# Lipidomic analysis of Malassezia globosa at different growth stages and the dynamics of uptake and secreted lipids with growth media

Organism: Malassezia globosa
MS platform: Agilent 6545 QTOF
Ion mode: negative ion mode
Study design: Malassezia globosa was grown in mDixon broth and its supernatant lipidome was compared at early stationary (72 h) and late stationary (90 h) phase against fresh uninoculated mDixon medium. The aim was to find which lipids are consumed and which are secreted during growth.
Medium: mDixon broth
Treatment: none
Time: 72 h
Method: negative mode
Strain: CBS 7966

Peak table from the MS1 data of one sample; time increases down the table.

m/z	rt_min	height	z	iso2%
457.320	24.66	9.2e2	-	-
265.052	24.68	2.2e3	-	-
305.104	24.68	1.9e3	-	-
288.112	24.68	1.4e3	-	-
220.053	24.68	1.2e3	-	-
129.021	24.68	1.2e3	-	-
390.105	24.68	9.6e2	-	-
276.058	24.69	2.2e3	-	-
304.107	24.69	1.6e3	-	-
264.055	24.69	2.1e3	-	-
190.004	24.69	2.0e3	-	-
173.061	24.69	1.8e3	-	-
161.063	24.69	9.9e2	-	-
303.055	24.70	1.5e3	-	-
313.097	24.70	9.7e2	-	-
189.056	24.70	1.1e3	-	-
221.155	24.70	1.0e3	-	-
239.091	24.70	9.4e2	-	-
289.109	24.71	1.3e3	-	-
263.058	24.71	1.1e3	-	-
242.058	24.71	1.0e3	-	-
261.003	24.72	9.8e2	-	-
551.256	24.73	1.3e3	-	-
747.618	24.73	1.4e3	-	-
415.310	24.74	1.9e3	-	-
458.312	24.74	1.7e3	-	-
725.644	24.74	1.6e3	-	-
412.311	24.74	1.0e3	-	-
414.309	24.74	9.2e2	-	-
1028.872	24.74	9.1e2	-	-
510.320	24.74	1.1e3	1	-
429.303	24.74	1.1e3	-	-
726.646	24.75	9.7e2	-	-
142.925	24.75	9.4e2	-	-
132.995	24.75	9.2e2	-	-
288.113	24.77	1.0e3	-	-
260.008	24.77	1.0e3	-	-
308.041	24.78	1.1e3	-	-
117.000	24.79	1.8e3	-	-
203.001	24.79	1.5e3	-	-
